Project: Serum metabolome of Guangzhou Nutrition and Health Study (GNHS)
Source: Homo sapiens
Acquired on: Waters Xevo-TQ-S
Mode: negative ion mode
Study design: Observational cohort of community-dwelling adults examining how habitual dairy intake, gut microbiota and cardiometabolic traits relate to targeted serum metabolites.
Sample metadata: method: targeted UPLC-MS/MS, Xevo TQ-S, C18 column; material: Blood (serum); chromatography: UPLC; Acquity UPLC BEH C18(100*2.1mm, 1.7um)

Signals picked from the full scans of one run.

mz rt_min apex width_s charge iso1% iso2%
428.300 12.73 1.5e3 2 - - -
390.300 12.79 5.2e3 2 - - -
416.100 12.83 7.4e3 1 - - -
472.300 12.84 6.7e4 2 - - -
466.300 12.84 2.0e4 2 - - -
428.300 12.85 9.6e3 1 - - -
421.300 12.90 9.7e4 3 - - -
466.300 12.91 6.3e4 3 - - -
390.300 12.97 2.0e6 3 - - -
472.300 12.97 4.9e4 3 - - -
428.300 12.99 3.2e3 2 - - -
416.100 13.04 2.8e6 3 - - -
390.300 13.09 9.6e3 2 - - -
472.300 13.11 5.7e4 6 - - -
416.100 13.24 5.7e3 2 - - -
